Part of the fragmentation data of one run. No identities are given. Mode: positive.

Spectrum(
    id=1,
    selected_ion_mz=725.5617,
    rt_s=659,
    masses=[161.0900, 187.0714, 189.0874, 205.0811, 207.1002, 217.0882, 228.0858, 233.0771, 235.0945, 251.0893, 261.0713, 279.0848, 280.0877, 290.1359, 297.0949, 316.1166, 317.1387, 318.1324, 335.1439, 336.1445, 340.2107, 353.1568, 392.2040, 409.2227, 442.2827, 502.4878, 512.3616, 542.4899, 554.4565, 555.4157, 666.4830, 666.5306, 722.5429, 722.6558, 723.5434, 725.5552],
    heights=[8, 10, 14, 7, 27, 10, 8, 13, 11, 16, 17, 100, 20, 12, 54, 6, 7, 8, 12, 16, 7, 39, 7, 18, 9, 7, 8, 17, 7, 7, 16, 15, 14, 9, 9, 13]
)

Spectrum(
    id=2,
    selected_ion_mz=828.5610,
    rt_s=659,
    masses=[87.0405, 99.1117, 104.1052, 123.0907, 124.0844, 133.0740, 164.0750, 165.1590, 184.0713, 186.0728, 221.1165, 235.0921, 244.3036, 261.1651, 303.1717, 315.0899, 334.1704, 375.1723, 377.1656, 392.1721, 394.1807, 415.2407, 464.3048, 526.9926, 554.3975, 645.4912, 647.4999, 703.0736, 760.5840, 769.4888, 769.5908, 825.5139, 825.6007, 826.5901, 826.6480, 828.5536],
    heights=[14, 14, 15, 13, 18, 14, 16, 14, 100, 14, 15, 13, 15, 19, 14, 15, 19, 14, 20, 15, 18, 17, 18, 13, 14, 31, 16, 16, 16, 16, 14, 13, 17, 24, 22, 61]
)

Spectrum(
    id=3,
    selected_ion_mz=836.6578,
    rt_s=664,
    masses=[87.0385, 130.0932, 147.9959, 153.0887, 166.1054, 175.1339, 184.0703, 200.1173, 203.1349, 204.1477, 227.0148, 242.8357, 245.0122, 259.0871, 264.8303, 277.1122, 295.1132, 297.0994, 333.0928, 339.3369, 350.9889, 351.1528, 365.1626, 368.1965, 408.1812, 485.3087, 489.2449, 489.9575, 721.4805, 780.5465, 781.5532, 832.5798, 833.5355, 834.2481, 834.5444, 836.6694],
    heights=[53, 17, 18, 17, 17, 16, 50, 43, 18, 18, 16, 32, 18, 16, 17, 21, 19, 18, 22, 18, 17, 19, 19, 20, 19, 17, 17, 18, 20, 51, 21, 23, 96, 18, 100, 80]
)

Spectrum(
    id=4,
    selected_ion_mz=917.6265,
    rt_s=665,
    masses=[124.0829, 178.1217, 215.1510, 226.9490, 262.1263, 295.1565, 311.0971, 321.1264, 351.1176, 360.1730, 379.1894, 381.1483, 418.1754, 419.1889, 441.1866, 445.2629, 450.9988, 487.3122, 621.4125, 627.4680, 653.5583, 667.4753, 721.4612, 761.5209, 780.5574, 782.5320, 836.3511, 838.5833, 856.6088, 859.6862, 860.5666, 914.5970, 914.7049, 915.2410, 915.6006, 917.6241],
    heights=[16, 14, 11, 12, 14, 12, 12, 31, 13, 14, 14, 24, 12, 13, 14, 14, 14, 13, 16, 13, 12, 15, 12, 12, 27, 17, 12, 15, 24, 15, 17, 62, 22, 13, 27, 100]
)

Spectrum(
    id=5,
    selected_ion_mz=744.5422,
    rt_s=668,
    masses=[111.1111, 118.0816, 156.0100, 164.0137, 181.0480, 181.1004, 184.0727, 195.0126, 249.1120, 251.0889, 252.1025, 253.0684, 253.1001, 255.1060, 269.0945, 279.0836, 296.2642, 308.1563, 309.1301, 309.2137, 349.2000, 443.2602, 459.2818, 518.2620, 545.3535, 603.5316, 604.5350, 604.5515, 605.5497, 635.3658, 688.6246, 698.4714, 734.7214, 742.3767, 742.5215, 744.5403],
    heights=[8, 14, 9, 9, 24, 8, 21, 9, 8, 28, 9, 24, 8, 9, 11, 8, 9, 11, 16, 9, 9, 8, 9, 8, 10, 32, 9, 10, 21, 9, 10, 12, 9, 9, 98, 100]
)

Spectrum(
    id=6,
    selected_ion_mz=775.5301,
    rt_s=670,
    masses=[86.0875, 112.0564, 131.0788, 146.9777, 146.9983, 149.1295, 150.0997, 152.0998, 166.0768, 177.1620, 184.0698, 202.9814, 215.1387, 215.1737, 217.1000, 235.1978, 259.2303, 265.2438, 269.1041, 454.2668, 554.3296, 559.2925, 611.5341, 633.5753, 641.5184, 677.8261, 714.5502, 717.5397, 720.4448, 721.4771, 756.5510, 771.6294, 772.5874, 773.5272, 773.6324, 775.5345],
    heights=[16, 17, 13, 16, 14, 14, 16, 14, 13, 16, 81, 14, 16, 12, 15, 16, 14, 13, 13, 16, 13, 14, 16, 16, 26, 15, 13, 13, 13, 18, 20, 14, 21, 27, 19, 100]
)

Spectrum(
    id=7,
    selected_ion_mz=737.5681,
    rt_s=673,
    masses=[115.1139, 135.0394, 145.9952, 149.0957, 169.1527, 181.0464, 182.0455, 184.0670, 226.9487, 235.0641, 240.9279, 244.1353, 251.0875, 253.0666, 269.1006, 280.1469, 290.1364, 297.2759, 302.1422, 304.1510, 306.1342, 307.1403, 308.1481, 309.1511, 324.1390, 348.1425, 349.1526, 381.2234, 404.2057, 410.3646, 454.2845, 682.4938, 733.4681, 733.5016, 734.5024, 735.5046],
    heights=[13, 16, 14, 13, 14, 38, 13, 31, 18, 17, 14, 15, 75, 28, 45, 27, 32, 21, 38, 14, 22, 18, 100, 25, 18, 71, 23, 20, 33, 14, 13, 13, 15, 13, 14, 30]
)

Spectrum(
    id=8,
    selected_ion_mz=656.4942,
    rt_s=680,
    masses=[123.1152, 133.0603, 165.0980, 179.0709, 181.0340, 189.0544, 197.0827, 207.0605, 208.0710, 221.1650, 225.0751, 226.0782, 226.9467, 243.0844, 255.1162, 282.1380, 282.2249, 288.2367, 289.2310, 297.2184, 301.2266, 305.1797, 317.2020, 320.0252, 375.2384, 450.3713, 468.3497, 477.3123, 532.4565, 544.3730, 545.3607, 588.5303, 589.3502, 589.5239, 654.5720, 656.4920],
    heights=[11, 15, 8, 9, 8, 9, 8, 20, 9, 9, 100, 17, 8, 13, 9, 8, 8, 8, 9, 10, 9, 8, 8, 9, 9, 8, 8, 10, 9, 11, 27, 10, 8, 8, 10, 56]
)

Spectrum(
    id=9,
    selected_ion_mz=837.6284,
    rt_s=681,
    masses=[52.8945, 82.0759, 101.0749, 118.0917, 158.1230, 200.1149, 216.9184, 233.1729, 240.0931, 248.9962, 249.1103, 259.0959, 271.7206, 277.1094, 279.0906, 279.1139, 282.1460, 284.9597, 295.1193, 300.1577, 318.1688, 346.1651, 347.1660, 355.0729, 364.1763, 406.1763, 462.2353, 476.3046, 626.4438, 721.4770, 770.4353, 780.5608, 833.5435, 834.5352, 834.6199, 835.5602],
    heights=[9, 9, 10, 10, 9, 12, 9, 10, 9, 10, 15, 14, 10, 11, 9, 10, 11, 9, 14, 10, 30, 100, 25, 11, 78, 14, 10, 20, 10, 18, 11, 12, 24, 15, 17, 13]
)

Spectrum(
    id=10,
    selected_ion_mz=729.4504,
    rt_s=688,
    masses=[120.0871, 135.0737, 146.9809, 146.9967, 183.0660, 184.0717, 203.1260, 207.0626, 215.2351, 225.0702, 228.0849, 243.0800, 264.1217, 294.1335, 297.3251, 339.2849, 382.2227, 382.2611, 383.2306, 424.2850, 530.2679, 542.4899, 543.4907, 549.3399, 601.4315, 602.4430, 658.4911, 659.6184, 661.4643, 662.4656, 663.4774, 666.5314, 667.4641, 667.5481, 668.5424, 726.5250],
    heights=[10, 9, 23, 12, 10, 14, 14, 24, 10, 39, 19, 18, 10, 19, 9, 11, 27, 10, 10, 11, 11, 15, 17, 10, 27, 15, 22, 10, 100, 39, 25, 15, 10, 11, 10, 11]
)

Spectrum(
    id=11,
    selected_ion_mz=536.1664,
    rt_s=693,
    masses=[74.0391, 98.8743, 115.9818, 148.0603, 149.0423, 165.1182, 176.0677, 221.0863, 222.0815, 223.0597, 225.0354, 252.2677, 263.2575, 264.2875, 268.9883, 281.0505, 281.2965, 282.0487, 282.2768, 283.0257, 283.0481, 283.2841, 299.0583, 299.1423, 300.0578, 301.0627, 316.3050, 326.9625, 327.9668, 336.8007, 344.9804, 345.9846, 359.0315, 415.0374, 417.0356, 533.8327],
    heights=[13, 20, 14, 21, 17, 14, 14, 44, 14, 22, 14, 17, 24, 16, 15, 47, 20, 27, 56, 21, 34, 33, 100, 15, 28, 28, 15, 40, 14, 14, 19, 18, 24, 36, 19, 16]
)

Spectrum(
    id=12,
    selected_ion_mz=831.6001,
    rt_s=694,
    masses=[101.0667, 102.0669, 119.0812, 146.9792, 174.1568, 184.0693, 207.0273, 226.9523, 239.0868, 241.0864, 247.1149, 266.9968, 271.1512, 277.1020, 283.1676, 299.0671, 309.1622, 324.1569, 355.0695, 356.0598, 356.0889, 382.1640, 425.2339, 429.0849, 503.1154, 504.0969, 564.4135, 645.4908, 651.0372, 663.4673, 695.5524, 770.4697, 827.6112, 828.5613, 829.5595, 831.5986],
    heights=[29, 10, 13, 24, 10, 21, 15, 10, 10, 9, 9, 10, 12, 12, 9, 14, 10, 10, 20, 13, 11, 9, 10, 17, 9, 10, 9, 32, 9, 9, 9, 11, 21, 10, 14, 100]
)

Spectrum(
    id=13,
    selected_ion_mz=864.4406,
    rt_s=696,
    masses=[95.0452, 117.0889, 119.0815, 120.0828, 131.0721, 132.0961, 133.0918, 146.1033, 184.0710, 185.1244, 226.9457, 253.1281, 292.0801, 293.0628, 338.1949, 339.1680, 367.2393, 391.1206, 405.8906, 428.2214, 428.2610, 429.2624, 435.2973, 520.3359, 576.4896, 689.4075, 745.4714, 751.5901, 771.4816, 782.5810, 796.5626, 801.5582, 804.5629, 808.5807, 862.5776, 864.4384],
    heights=[12, 12, 20, 11, 15, 10, 12, 11, 20, 13, 14, 10, 12, 9, 13, 12, 11, 12, 10, 12, 19, 11, 10, 9, 9, 10, 11, 10, 10, 10, 16, 10, 9, 12, 28, 100]
)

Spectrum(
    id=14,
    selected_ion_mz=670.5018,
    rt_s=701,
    masses=[147.1146, 177.0878, 181.0470, 193.1188, 194.1224, 204.1436, 239.0903, 240.0929, 243.2141, 248.1247, 249.1372, 253.2679, 276.1180, 279.1602, 296.1399, 334.1462, 337.2244, 344.2732, 354.0612, 407.2665, 425.3184, 438.3979, 446.2513, 446.3001, 447.2572, 557.2281, 558.3749, 558.4507, 558.5052, 559.3604, 559.3904, 559.4312, 560.3911, 647.4088, 650.7161, 670.5040],
    heights=[5, 11, 5, 4, 5, 5, 14, 10, 6, 5, 5, 5, 7, 5, 6, 4, 6, 7, 6, 5, 4, 6, 13, 5, 10, 5, 27, 5, 6, 9, 7, 6, 6, 6, 5, 100]
)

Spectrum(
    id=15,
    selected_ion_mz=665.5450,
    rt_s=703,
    masses=[87.0347, 116.1035, 121.0598, 130.0816, 140.9991, 147.0250, 147.1150, 174.1256, 175.0359, 177.1231, 178.1240, 202.1203, 203.1148, 204.1346, 205.1712, 220.1275, 220.1629, 232.1303, 244.0824, 248.1223, 250.1407, 250.1794, 264.2676, 276.1201, 278.1382, 282.2849, 294.1315, 311.2825, 327.1147, 446.2506, 558.3864, 661.6475, 663.5027],
    heights=[5, 5, 9, 5, 5, 6, 6, 8, 5, 8, 4, 6, 4, 38, 5, 8, 5, 10, 4, 10, 6, 4, 13, 100, 5, 6, 17, 9, 4, 4, 8, 5, 13]
)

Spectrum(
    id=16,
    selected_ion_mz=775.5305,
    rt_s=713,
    masses=[80.9394, 146.9812, 162.9863, 177.1250, 184.0692, 194.9925, 267.0811, 283.0689, 291.0750, 336.1685, 341.1622, 382.1494, 397.3686, 410.2352, 451.2553, 484.3358, 491.3788, 492.3354, 494.9989, 511.2830, 518.5683, 541.0339, 553.2913, 570.3624, 580.8550, 585.4396, 597.4798, 660.5939, 661.6111, 664.4200, 708.4208, 710.7933, 712.5804, 772.5652, 773.6115, 775.5277],
    heights=[9, 9, 9, 8, 25, 12, 10, 9, 10, 14, 11, 8, 9, 8, 11, 10, 11, 9, 9, 11, 8, 9, 8, 9, 9, 9, 13, 8, 11, 12, 9, 8, 9, 11, 38, 100]
)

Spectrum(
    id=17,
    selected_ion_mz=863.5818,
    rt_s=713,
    masses=[102.0702, 175.1042, 197.0661, 218.9256, 238.9660, 248.1114, 253.9318, 311.1187, 312.1070, 335.1633, 347.0699, 351.1055, 352.2779, 385.1827, 421.1705, 435.2595, 470.9287, 507.2768, 537.3087, 576.5149, 589.4580, 593.3497, 690.4146, 691.4178, 721.1711, 727.5461, 735.5983, 810.0559, 837.3095, 846.4286, 859.6958, 860.6498, 861.3821, 861.5737, 861.6666, 863.5809],
    heights=[12, 13, 10, 16, 14, 14, 17, 14, 14, 11, 12, 10, 11, 12, 11, 13, 11, 11, 10, 10, 12, 13, 14, 10, 10, 10, 10, 11, 10, 11, 10, 19, 10, 38, 10, 100]
)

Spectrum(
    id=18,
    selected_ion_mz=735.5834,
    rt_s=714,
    masses=[93.0650, 101.0664, 120.9623, 132.1279, 164.0066, 184.0721, 205.1312, 231.2090, 235.1279, 237.0817, 242.2872, 250.0723, 257.2148, 279.1291, 280.1368, 333.1900, 337.2702, 391.2529, 391.3023, 392.2624, 392.2955, 409.2667, 453.2465, 457.2718, 489.4989, 506.3549, 521.3898, 522.3954, 575.5002, 577.4481, 605.1359, 605.4511, 670.4952, 684.5923, 695.4674, 735.5785],
    heights=[17, 14, 17, 15, 20, 11, 11, 14, 12, 11, 11, 15, 13, 23, 14, 11, 14, 100, 17, 34, 12, 24, 12, 12, 11, 11, 31, 30, 14, 11, 15, 17, 13, 13, 12, 37]
)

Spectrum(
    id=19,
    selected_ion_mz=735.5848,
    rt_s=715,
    masses=[97.0987, 123.1121, 164.0080, 184.8886, 200.9526, 233.1261, 253.0926, 268.7842, 279.1317, 289.1546, 297.1326, 303.1181, 346.2587, 364.2593, 389.4072, 391.2549, 391.3208, 392.2573, 392.3005, 393.2670, 409.2658, 439.2077, 463.3016, 493.3937, 495.4049, 503.4014, 521.3916, 521.4505, 522.3860, 523.3907, 539.3926, 623.4540, 625.4473, 651.5305, 689.4734, 735.5909],
    heights=[10, 12, 19, 11, 11, 10, 10, 14, 26, 11, 18, 11, 10, 18, 11, 100, 11, 31, 10, 12, 16, 11, 10, 13, 10, 12, 19, 13, 15, 13, 12, 16, 10, 22, 10, 23]
)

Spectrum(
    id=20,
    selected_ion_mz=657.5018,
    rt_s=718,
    masses=[123.1055, 135.1128, 149.1293, 167.0439, 225.0713, 242.8596, 250.0719, 252.2300, 264.2667, 283.1688, 283.2683, 309.3067, 316.2645, 319.2174, 320.2234, 323.1710, 337.1383, 337.3281, 339.2787, 340.2884, 343.3095, 358.3554, 376.2428, 377.2564, 380.3129, 391.1000, 462.2754, 470.2509, 549.3323, 601.6046, 614.5804, 620.5432, 639.5179, 643.4411, 655.4982, 657.5006],
    heights=[11, 11, 9, 12, 8, 12, 8, 12, 12, 9, 9, 12, 9, 29, 11, 9, 13, 11, 12, 11, 10, 8, 14, 12, 11, 11, 10, 9, 9, 9, 9, 8, 9, 11, 8, 100]
)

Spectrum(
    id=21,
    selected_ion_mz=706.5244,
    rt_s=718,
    masses=[125.0009, 147.0054, 174.0611, 176.0627, 184.0700, 209.1767, 213.1835, 249.0670, 276.1279, 288.1280, 293.2935, 305.1706, 320.1795, 362.3934, 369.0616, 374.1046, 383.9035, 502.3941, 513.0009, 524.3782, 530.3795, 531.3755, 548.3962, 562.5359, 573.0519, 605.5361, 641.5112, 646.4849, 647.3652, 648.3721, 669.4361, 686.6057, 703.5954, 704.5186, 704.5958, 706.5265],
    heights=[20, 12, 12, 17, 100, 14, 16, 13, 18, 19, 16, 12, 16, 14, 13, 13, 13, 18, 17, 13, 14, 14, 17, 16, 14, 14, 19, 15, 17, 16, 14, 13, 18, 15, 16, 42]
)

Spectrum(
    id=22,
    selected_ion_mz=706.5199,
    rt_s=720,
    masses=[104.1004, 124.0822, 132.1001, 169.0486, 180.0601, 184.0691, 185.0725, 186.0742, 247.2502, 262.1505, 285.2429, 293.3066, 312.0814, 320.7804, 371.3598, 372.1800, 415.2784, 418.2450, 437.7709, 519.0466, 526.2408, 576.4824, 586.4627, 587.3585, 594.3918, 645.3915, 646.3701, 646.4641, 647.3658, 647.4905, 649.3766, 703.4926, 704.3820, 704.5352, 704.6163, 706.5134],
    heights=[11, 16, 13, 11, 10, 100, 10, 12, 14, 10, 13, 10, 10, 13, 10, 10, 9, 10, 10, 9, 12, 10, 10, 15, 18, 14, 16, 12, 17, 10, 14, 11, 11, 10, 18, 31]
)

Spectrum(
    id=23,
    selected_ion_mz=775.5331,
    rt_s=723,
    masses=[124.9922, 175.0701, 184.0745, 187.0715, 221.0720, 229.1551, 239.0831, 257.7668, 267.0849, 268.0926, 280.0968, 283.1025, 285.0920, 286.0637, 286.0962, 290.1737, 313.1562, 326.1093, 326.2128, 341.1525, 343.1039, 343.1591, 381.1438, 392.2141, 395.2199, 453.2810, 454.2801, 577.4491, 615.4049, 663.4022, 718.5303, 719.4633, 771.5662, 773.5862, 773.6335, 775.5290],
    heights=[6, 5, 12, 5, 8, 5, 5, 5, 25, 6, 5, 6, 21, 6, 8, 5, 5, 5, 5, 10, 5, 6, 6, 5, 6, 5, 5, 6, 6, 6, 8, 7, 7, 5, 5, 100]
)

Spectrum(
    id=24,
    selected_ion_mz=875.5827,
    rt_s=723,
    masses=[85.0944, 99.0758, 124.0837, 146.9961, 158.9622, 200.1114, 215.0020, 225.0836, 264.0798, 271.1301, 305.1013, 306.1001, 323.1093, 324.1107, 361.1652, 363.3333, 371.1543, 380.1912, 454.9370, 539.5370, 552.3381, 678.6035, 683.4749, 747.4915, 759.5211, 806.5804, 812.5902, 815.5312, 816.5573, 836.5566, 853.6567, 871.6130, 871.6867, 872.6190, 873.6238, 875.5813],
    heights=[10, 9, 12, 10, 9, 8, 9, 9, 8, 9, 10, 17, 28, 17, 9, 9, 9, 9, 10, 11, 10, 8, 10, 9, 8, 9, 8, 9, 9, 9, 8, 16, 13, 60, 31, 100]
)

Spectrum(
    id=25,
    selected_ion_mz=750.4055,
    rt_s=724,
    masses=[87.9701, 139.1122, 146.0792, 146.9744, 157.0817, 163.9958, 173.1525, 184.0709, 207.1006, 209.0736, 233.0233, 253.0721, 264.9690, 265.2473, 333.1648, 340.2891, 354.1537, 363.2347, 375.1403, 405.8664, 453.3610, 469.3557, 483.3522, 491.3706, 551.8243, 613.5078, 614.9562, 675.7789, 693.3537, 709.3727, 710.3818, 711.3824, 712.3720, 746.5253, 747.5110, 748.5029],
    heights=[9, 9, 9, 10, 12, 10, 11, 30, 10, 12, 13, 12, 9, 12, 9, 9, 9, 10, 10, 10, 12, 9, 10, 10, 10, 10, 10, 11, 19, 100, 58, 36, 23, 10, 15, 10]
)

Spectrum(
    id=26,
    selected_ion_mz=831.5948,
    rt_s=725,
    masses=[123.1106, 146.9798, 173.1139, 184.0719, 205.0837, 216.9176, 221.0693, 253.1890, 267.0901, 268.0908, 278.9146, 285.0958, 295.1229, 299.1218, 307.0730, 325.0912, 327.1914, 356.0768, 359.0690, 359.2160, 443.4450, 573.5026, 633.5090, 645.4879, 646.4638, 653.0157, 720.4697, 742.5240, 762.4771, 775.4813, 777.5983, 787.0555, 824.9739, 827.6045, 829.5768, 831.5984],
    heights=[9, 13, 8, 30, 9, 8, 8, 8, 8, 14, 8, 14, 8, 11, 8, 8, 9, 8, 8, 9, 8, 8, 8, 14, 8, 8, 7, 7, 12, 9, 10, 8, 8, 8, 13, 100]
)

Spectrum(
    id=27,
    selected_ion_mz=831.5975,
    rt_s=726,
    masses=[86.0918, 133.0856, 146.9810, 151.0056, 184.0680, 184.1259, 189.0244, 217.1656, 227.1295, 253.0977, 263.0807, 265.0610, 267.0829, 285.0928, 323.2413, 327.0230, 335.1617, 359.0358, 396.2226, 441.2466, 467.3835, 483.3767, 492.2767, 639.6091, 649.5092, 712.1656, 747.4926, 768.0272, 769.1019, 769.4852, 770.4785, 777.6155, 826.8493, 828.5582, 829.5889, 831.5975],
    heights=[12, 13, 10, 11, 46, 11, 13, 14, 12, 15, 11, 11, 12, 12, 11, 11, 11, 12, 13, 12, 15, 11, 12, 13, 13, 12, 12, 11, 16, 13, 12, 13, 11, 20, 20, 100]
)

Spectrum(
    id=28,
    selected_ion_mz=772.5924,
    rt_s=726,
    masses=[69.8809, 81.0651, 146.9776, 165.0036, 169.9663, 184.0714, 189.0845, 193.0967, 194.0149, 211.1668, 217.0836, 222.1567, 233.0276, 233.0822, 243.0071, 265.0671, 267.0838, 268.0912, 278.1885, 285.0973, 301.2992, 307.0812, 325.0848, 335.2126, 336.1961, 338.2075, 339.1404, 342.3109, 363.1397, 381.1593, 437.2242, 627.5516, 628.5640, 663.4143, 710.5378, 719.5748],
    heights=[32, 54, 34, 32, 35, 52, 33, 34, 33, 33, 35, 30, 32, 57, 37, 52, 77, 29, 35, 52, 34, 100, 42, 30, 35, 34, 36, 32, 42, 52, 39, 37, 40, 44, 33, 31]
)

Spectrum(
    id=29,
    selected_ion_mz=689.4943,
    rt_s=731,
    masses=[115.0692, 126.0191, 149.1274, 158.9612, 166.0900, 210.8486, 217.0916, 234.1171, 239.0494, 253.1031, 264.2644, 278.0283, 334.1603, 353.1523, 356.0685, 357.1835, 363.2391, 384.3062, 405.3386, 465.2471, 474.3007, 526.4078, 575.4216, 577.0918, 577.3677, 578.3796, 655.6027, 661.8835, 686.4259, 686.4624, 686.5081, 686.5823, 686.6677, 687.4263, 687.5732, 689.4945],
    heights=[15, 12, 14, 14, 13, 12, 11, 11, 12, 12, 10, 10, 11, 12, 11, 11, 14, 12, 13, 13, 11, 10, 11, 12, 30, 14, 10, 14, 11, 19, 11, 12, 12, 11, 15, 100]
)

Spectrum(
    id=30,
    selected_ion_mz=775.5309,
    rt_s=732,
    masses=[112.0693, 125.0769, 146.9847, 164.0060, 175.0782, 184.0720, 216.9187, 233.0813, 239.0895, 247.0671, 249.0773, 264.0380, 266.2070, 267.0846, 281.0462, 285.0929, 325.1191, 341.1541, 373.1106, 402.3263, 422.3634, 429.1479, 452.9766, 477.2231, 487.3383, 524.8992, 528.9468, 596.4735, 633.5706, 657.5383, 715.4982, 721.2847, 772.5657, 772.6478, 773.5875, 775.5386],
    heights=[15, 14, 15, 14, 13, 26, 17, 15, 13, 18, 25, 19, 14, 41, 15, 16, 16, 17, 15, 14, 13, 20, 17, 16, 14, 16, 18, 13, 13, 14, 16, 14, 14, 25, 19, 100]
)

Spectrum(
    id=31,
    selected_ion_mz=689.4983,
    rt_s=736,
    masses=[90.9716, 111.8467, 119.0833, 156.9953, 160.0338, 162.0520, 195.0634, 211.0569, 213.0570, 239.0524, 241.0486, 241.0863, 257.0663, 258.1640, 261.0368, 274.0164, 283.2645, 288.9505, 312.9627, 314.1420, 320.2244, 324.8873, 353.1273, 376.2750, 424.8894, 465.2510, 468.9575, 510.9757, 573.5889, 577.3746, 578.3726, 579.3812, 617.6044, 686.6042, 687.6891, 689.4982],
    heights=[4, 4, 4, 3, 4, 4, 4, 3, 4, 11, 3, 3, 4, 4, 4, 4, 4, 4, 5, 3, 3, 4, 6, 5, 4, 8, 4, 4, 5, 30, 10, 5, 4, 4, 3, 100]
)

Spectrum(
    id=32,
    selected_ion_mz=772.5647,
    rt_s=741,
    masses=[101.0678, 127.1432, 158.0164, 163.9970, 166.0914, 184.0666, 190.1197, 194.1234, 207.1279, 216.9170, 224.0961, 242.2827, 250.2563, 255.2181, 267.1463, 278.1344, 288.2617, 290.8427, 312.1403, 315.8779, 335.2169, 340.1366, 342.3068, 362.9369, 380.0089, 391.2795, 411.2682, 412.2687, 424.2631, 578.4681, 627.5325, 628.5090, 769.6249, 769.6938, 770.5158, 772.5612],
    heights=[28, 17, 17, 15, 18, 59, 24, 16, 17, 18, 18, 16, 16, 21, 16, 16, 16, 16, 20, 16, 19, 23, 18, 18, 19, 41, 18, 16, 18, 16, 31, 26, 18, 20, 16, 100]
)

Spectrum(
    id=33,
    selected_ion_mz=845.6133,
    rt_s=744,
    masses=[115.0693, 146.9820, 152.0011, 179.9839, 184.0703, 215.1716, 235.1012, 256.8204, 281.0932, 297.0998, 346.1717, 362.9478, 368.9984, 399.1392, 409.2305, 415.9740, 447.9394, 470.8181, 480.0507, 531.7125, 564.4356, 583.3942, 666.6389, 695.7708, 721.4885, 724.9800, 735.5194, 774.5176, 775.5027, 780.5521, 781.5559, 788.5025, 789.5446, 799.4002, 843.6142, 845.6175],
    heights=[11, 15, 11, 15, 17, 12, 13, 10, 11, 19, 12, 13, 11, 11, 10, 17, 12, 12, 12, 11, 11, 12, 13, 10, 11, 11, 16, 12, 11, 26, 14, 15, 11, 12, 44, 100]
)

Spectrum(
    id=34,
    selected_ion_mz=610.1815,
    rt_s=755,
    masses=[87.0384, 89.0549, 147.0622, 149.0419, 150.0391, 167.0519, 169.0493, 207.0321, 221.0781, 222.0460, 222.0797, 223.0794, 225.0426, 239.0920, 240.0927, 266.9941, 268.9836, 281.0482, 282.0570, 283.0515, 283.2599, 284.0501, 285.0068, 297.0856, 299.0574, 300.0630, 326.9627, 355.0686, 356.0709, 357.0615, 378.0726, 400.9843, 402.9763, 415.0320, 522.3559, 590.6080],
    heights=[14, 14, 15, 19, 22, 23, 14, 14, 42, 16, 23, 24, 17, 50, 21, 34, 20, 18, 21, 23, 22, 15, 55, 16, 19, 22, 31, 100, 59, 37, 14, 49, 14, 34, 16, 16]
)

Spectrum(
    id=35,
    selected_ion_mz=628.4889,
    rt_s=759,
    masses=[57.0341, 111.1138, 117.0481, 138.0687, 158.9637, 171.8395, 212.0104, 226.9520, 233.0298, 247.1734, 248.1620, 254.8329, 257.9907, 264.2645, 279.0768, 304.0580, 313.2793, 337.2637, 355.2738, 357.8452, 371.3542, 391.9118, 392.3684, 444.0807, 444.1310, 454.8360, 454.9717, 459.0600, 503.4972, 543.4191, 560.5007, 561.5071, 561.5647, 562.5088, 588.0364, 625.5667],
    heights=[7, 6, 10, 9, 7, 8, 6, 6, 8, 7, 6, 7, 7, 7, 7, 6, 6, 8, 6, 7, 8, 6, 8, 6, 7, 9, 6, 7, 6, 7, 100, 33, 8, 12, 8, 7]
)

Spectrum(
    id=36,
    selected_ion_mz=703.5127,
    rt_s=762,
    masses=[104.1194, 123.1150, 155.0952, 165.0747, 184.0703, 185.0746, 255.0745, 261.0750, 265.2676, 286.1353, 298.9721, 302.0063, 305.1688, 307.1793, 325.2009, 367.1336, 369.3615, 401.2153, 423.4026, 479.2524, 480.2731, 502.4948, 519.3600, 560.5745, 561.5012, 580.9674, 591.3861, 592.3943, 592.4709, 593.3932, 607.5515, 633.3987, 640.4979, 699.5464, 701.9883, 703.5152],
    heights=[10, 11, 7, 8, 60, 25, 10, 15, 9, 14, 7, 9, 7, 8, 9, 7, 8, 7, 7, 13, 8, 8, 7, 8, 13, 8, 44, 19, 7, 12, 7, 9, 9, 8, 8, 100]
)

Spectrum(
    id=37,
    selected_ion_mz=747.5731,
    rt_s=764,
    masses=[95.0804, 97.0973, 139.0986, 166.1006, 177.1151, 184.0715, 210.0441, 216.9191, 222.2332, 223.0638, 243.0809, 250.1173, 263.9773, 266.2528, 267.2626, 277.1378, 292.1115, 309.2769, 396.6729, 454.2518, 513.2107, 560.5102, 576.5055, 603.5283, 604.5455, 606.1460, 606.5491, 608.9832, 613.4753, 614.4999, 633.4287, 633.5838, 712.4558, 743.6075, 745.5651, 747.5721],
    heights=[13, 18, 15, 13, 11, 39, 15, 13, 12, 11, 13, 12, 11, 11, 14, 11, 14, 14, 11, 11, 14, 20, 14, 28, 13, 13, 14, 12, 12, 11, 20, 18, 15, 11, 28, 100]
)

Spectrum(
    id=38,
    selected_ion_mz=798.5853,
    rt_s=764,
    masses=[99.0701, 117.0956, 150.0565, 150.0857, 162.0416, 181.0478, 184.0715, 206.8925, 216.0300, 253.7396, 255.2174, 261.1716, 264.2681, 297.1000, 304.1512, 309.1616, 309.8260, 349.1966, 350.1408, 361.2042, 381.2188, 382.2869, 489.2369, 542.2250, 559.9017, 560.5034, 561.5066, 562.5071, 564.5162, 675.6777, 762.8336, 796.5076, 796.5811, 796.5907, 796.6943, 798.5852],
    heights=[12, 17, 12, 17, 14, 12, 17, 12, 23, 13, 13, 13, 16, 12, 13, 20, 12, 13, 13, 12, 18, 16, 12, 12, 12, 36, 27, 27, 12, 12, 12, 12, 16, 14, 13, 100]
)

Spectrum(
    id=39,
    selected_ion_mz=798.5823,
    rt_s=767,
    masses=[118.1148, 133.0755, 154.0465, 179.0615, 184.0722, 208.8749, 209.0746, 241.1050, 278.1036, 293.0994, 305.1499, 348.1504, 349.1317, 351.2186, 371.2303, 381.2190, 441.2810, 516.9348, 560.4994, 561.5096, 567.2657, 568.6823, 602.5823, 613.4771, 623.5082, 627.3164, 652.7481, 686.4629, 728.5402, 731.6556, 736.4923, 739.4841, 742.4983, 789.3339, 796.5075, 798.5817],
    heights=[8, 8, 9, 11, 16, 9, 10, 9, 9, 9, 8, 15, 9, 11, 9, 11, 9, 9, 22, 17, 9, 8, 9, 8, 8, 10, 8, 20, 8, 9, 11, 9, 9, 9, 9, 100]
)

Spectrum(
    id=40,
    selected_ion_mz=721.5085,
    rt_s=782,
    masses=[111.1202, 133.0853, 139.1501, 145.0817, 176.0557, 201.2440, 233.0179, 265.2475, 291.1826, 337.2093, 358.3533, 378.9900, 381.0206, 495.2625, 495.3130, 526.1667, 542.4865, 551.3372, 552.3376, 560.5789, 577.5109, 605.5576, 607.3929, 608.4078, 663.4608, 664.4448, 664.4791, 666.4777, 681.4669, 681.9028, 685.4383, 685.5616, 685.6084, 685.9059, 686.4402, 718.6719],
    heights=[7, 4, 5, 5, 4, 4, 6, 4, 5, 4, 4, 5, 4, 7, 5, 5, 14, 18, 9, 5, 5, 5, 17, 4, 11, 5, 7, 5, 5, 4, 100, 9, 4, 4, 10, 4]
)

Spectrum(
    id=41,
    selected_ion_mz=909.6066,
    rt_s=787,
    masses=[114.1282, 124.0827, 125.0847, 126.1103, 184.0734, 189.1100, 205.1026, 206.0375, 206.1379, 226.9573, 243.0954, 243.1171, 243.1481, 243.9299, 244.1193, 244.1505, 245.1437, 246.1285, 246.2796, 247.1631, 248.1669, 249.1361, 249.1555, 250.1383, 263.8793, 299.0630, 504.2454, 589.5107, 606.0993, 608.7941, 721.4750, 774.5700, 782.5617, 786.5165, 837.6682, 905.6530],
    heights=[8, 70, 13, 6, 6, 7, 7, 9, 7, 6, 8, 7, 14, 6, 7, 13, 7, 7, 7, 100, 9, 13, 16, 6, 9, 7, 6, 7, 7, 6, 8, 6, 6, 7, 7, 6]
)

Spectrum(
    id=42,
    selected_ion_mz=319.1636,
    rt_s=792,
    masses=[102.0601, 107.0564, 108.0729, 123.1012, 135.0551, 138.0705, 150.0826, 167.8363, 176.1131, 203.0606, 211.2058, 212.0978, 213.1100, 213.1419, 214.1112, 215.0906, 215.1171, 219.1137, 220.0800, 222.0811, 223.1103, 236.1005, 237.1085, 237.1439, 238.1104, 249.1079, 250.1108, 257.7249, 260.1112, 261.1024, 262.1061, 263.1181, 278.1330, 279.1365, 287.1133, 319.1630],
    heights=[10, 8, 8, 11, 9, 9, 10, 11, 8, 10, 9, 21, 60, 10, 15, 9, 8, 8, 9, 9, 9, 20, 43, 8, 21, 9, 11, 10, 10, 9, 8, 14, 26, 8, 10, 100]
)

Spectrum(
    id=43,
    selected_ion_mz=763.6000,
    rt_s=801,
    masses=[104.1027, 109.0984, 109.9597, 116.1248, 124.9943, 126.0478, 138.0496, 164.0056, 184.0694, 185.0703, 186.0721, 202.9814, 204.0818, 204.1028, 239.2426, 240.2306, 324.2872, 341.3127, 353.0244, 430.0946, 482.2554, 540.2247, 577.5112, 599.1307, 602.5417, 620.6478, 625.5186, 627.5279, 628.5223, 630.6173, 631.3264, 648.6259, 658.6535, 704.0251, 760.5845, 761.5853],
    heights=[7, 5, 6, 7, 5, 5, 8, 9, 100, 15, 12, 8, 6, 7, 5, 6, 6, 8, 6, 5, 5, 5, 5, 7, 6, 5, 6, 9, 6, 6, 5, 5, 7, 5, 6, 5]
)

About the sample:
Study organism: Homo sapiens
Mass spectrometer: maXis
Preparation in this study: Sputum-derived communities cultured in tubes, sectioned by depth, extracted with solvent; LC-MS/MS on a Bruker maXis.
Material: sputum culture section
Project: 3D WinCF Tubes
Repository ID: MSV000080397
